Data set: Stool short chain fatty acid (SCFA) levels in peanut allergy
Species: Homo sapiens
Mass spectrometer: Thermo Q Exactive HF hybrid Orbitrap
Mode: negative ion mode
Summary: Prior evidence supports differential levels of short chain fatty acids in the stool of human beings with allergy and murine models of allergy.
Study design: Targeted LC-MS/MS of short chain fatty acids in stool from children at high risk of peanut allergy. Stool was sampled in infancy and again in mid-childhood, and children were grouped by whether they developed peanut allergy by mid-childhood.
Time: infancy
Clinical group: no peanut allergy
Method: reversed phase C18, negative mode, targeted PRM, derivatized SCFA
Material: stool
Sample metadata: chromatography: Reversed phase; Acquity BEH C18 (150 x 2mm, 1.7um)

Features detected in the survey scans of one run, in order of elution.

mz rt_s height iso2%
236.1152 457 1.4e4 -
213.0550 457 1.4e4 -
225.0551 457 1.4e4 -
161.0560 457 1.4e4 -
253.1208 457 1.3e4 -
321.1921 457 2.2e4 -
183.0882 457 1.8e4 -
154.9228 457 1.4e4 -
154.9273 457 1.2e4 -
182.8994 458 1.2e4 -
227.9666 458 1.2e4 -
171.9571 458 1.1e4 -
191.9300 458 1.3e4 -
265.8901 459 1.5e4 -
241.8920 459 1.3e4 -
243.9469 459 1.1e4 -
156.8945 459 1.0e4 -
178.0251 459 2.8e4 -
187.0730 459 2.4e4 -
254.0794 459 2.1e4 -
326.1011 459 1.9e4 -
327.1326 459 1.6e4 -
224.0576 459 2.0e4 -
175.0254 459 1.8e4 -
228.0991 459 1.6e4 -
293.1007 459 1.6e4 -
202.1094 459 1.5e4 -
283.1315 459 1.4e4 -
254.0898 460 1.8e4 -
206.0932 460 1.5e4 -
248.8871 460 1.3e4 -
303.1213 460 3.2e4 -
266.0897 460 2.7e4 -
279.1107 460 2.3e4 -
290.0898 460 2.1e4 -
192.0602 460 2.1e4 -
165.0298 460 1.9e4 -
299.0901 460 1.8e4 -
184.0510 460 1.8e4 -
183.0881 460 1.8e4 -
342.1322 460 1.8e4 -
309.1108 460 1.8e4 -
228.0524 460 1.8e4 -
170.0716 460 1.7e4 -
245.0682 460 1.6e4 -
340.1166 460 1.6e4 -
307.1063 460 1.6e4 -
241.0500 460 1.5e4 -
249.1105 460 1.4e4 -
311.1264 460 1.4e4 -
194.0760 460 1.3e4 -
272.0794 460 2.0e4 -
205.8668 460 1.5e4 -
247.9237 460 1.3e4 -
154.9228 461 1.3e4 -
182.9209 461 1.9e4 -
204.9342 461 1.8e4 -
212.9790 461 1.7e4 -
182.8961 461 1.6e4 -
226.9273 461 1.1e4 -
349.0793 462 1.4e4 -
275.9062 462 1.2e4 -
324.0573 462 2.3e4 -
288.9368 462 2.1e4 -
229.9371 462 1.5e4 -
187.0729 462 2.7e4 -
313.1171 462 1.9e4 -
306.1112 462 1.8e4 -
244.9854 462 1.7e4 -
253.1208 462 1.6e4 -
187.0386 462 1.4e4 -
199.0468 462 1.4e4 -
272.0903 463 2.1e4 -
217.0921 463 2.1e4 -
171.0305 463 2.0e4 -
235.0738 463 2.0e4 -
296.0903 463 1.8e4 -
184.0511 463 1.8e4 -
251.9953 463 1.7e4 -
197.0464 463 1.7e4 -
161.0560 463 1.6e4 -
259.0840 463 1.6e4 -
163.0255 463 1.6e4 -
221.0790 463 1.5e4 -
241.1207 463 1.5e4 -
203.8686 463 1.4e4 -
287.0807 463 1.6e4 -
199.9208 463 1.4e4 -
294.8704 463 1.4e4 -
191.9303 463 1.3e4 -
355.0744 463 1.2e4 -
162.8926 463 1.2e4 -
203.1477 463 2.5e4 -
270.0887 463 1.8e4 -
328.9040 464 1.5e4 -
220.1467 464 1.1e4 -
234.9117 464 1.4e4 -
159.0402 465 2.3e4 -
337.1171 465 2.2e4 -
194.0760 465 2.1e4 -
254.0793 465 2.1e4 -
340.1167 465 2.1e4 -
264.0741 465 2.1e4 -
249.1106 465 2.0e4 -
253.1208 465 1.9e4 -
278.1260 465 1.8e4 -
180.0601 465 1.8e4 -
224.0576 465 1.8e4 -
212.9827 465 1.6e4 -
292.8726 465 1.6e4 -
205.1092 465 1.5e4 -
221.0790 465 1.5e4 -
212.9789 465 1.6e4 -
227.9666 465 1.4e4 -
182.8994 465 1.3e4 -
241.8920 465 1.2e4 -
225.0551 465 1.6e4 -
205.8668 465 1.3e4 -
174.0496 465 1.2e4 -
197.0579 466 1.8e4 -
182.9210 466 1.9e4 -
254.0898 466 1.7e4 -
212.9827 467 1.4e4 -
265.8511 467 1.3e4 -
275.9063 467 1.1e4 -
283.1315 467 1.9e4 -
213.0629 467 1.6e4 -
306.9193 467 1.6e4 -
162.8926 467 1.1e4 -
311.1266 468 1.7e4 -
273.0171 468 1.4e4 -
182.9880 468 3.4e4 -
233.1043 468 4.2e4 -
267.1104 468 2.8e4 -
314.1011 468 2.7e4 -
174.0302 468 2.7e4 -
283.1062 468 2.7e4 -
330.1324 468 2.5e4 -
162.0495 468 2.5e4 -
337.1172 468 2.4e4 -
313.1171 468 2.4e4 -
351.1325 468 2.3e4 -
206.0932 468 2.3e4 -
235.0738 468 2.3e4 -
209.1040 468 2.3e4 -
241.0499 468 2.2e4 -
342.1322 468 2.2e4 -
302.1010 468 2.2e4 -
171.0306 468 2.2e4 -
294.1212 468 2.1e4 -
232.1203 468 2.1e4 -
165.0298 468 2.1e4 -
161.0543 468 2.1e4 -
154.0402 468 2.1e4 -
236.1152 468 2.1e4 -
163.0255 468 2.0e4 -
242.0792 468 2.0e4 -
271.1316 468 2.0e4 -
224.0576 468 2.0e4 -
286.0949 468 1.9e4 -
264.0741 468 1.9e4 -
156.0770 468 1.9e4 -
261.0742 468 1.8e4 -
290.1262 468 1.8e4 -
159.0556 468 1.8e4 -
251.0687 468 1.7e4 -
307.1063 468 1.7e4 -
256.1205 468 1.7e4 -
199.0835 468 1.7e4 -
175.0983 468 1.7e4 -
299.0902 468 1.6e4 -
213.0549 468 1.6e4 -
259.0840 469 1.4e4 -
174.9145 469 1.2e4 -
169.8328 469 2.8e4 -
163.8966 469 1.7e4 -
182.9210 469 1.7e4 -
168.9886 469 1.1e4 -
262.9119 470 1.9e4 -
307.8563 470 1.5e4 -
187.0732 470 2.8e4 -
244.9853 470 1.2e4 -
170.0717 471 1.9e4 -
174.0247 471 1.8e4 -
194.0760 471 1.8e4 -
215.0339 471 1.6e4 -
338.1375 471 1.6e4 -
156.0770 471 1.5e4 -
311.1266 471 1.4e4 -
292.8726 471 1.1e4 -
335.1378 471 1.7e4 -
336.1327 471 1.5e4 -
203.8686 471 1.4e4 -
265.1058 471 1.3e4 -
268.1054 471 1.3e4 -
174.9962 471 1.2e4 -
234.9117 471 1.7e4 -
187.0726 472 2.4e4 -
154.9274 472 1.6e4 -
210.9996 472 1.2e4 -
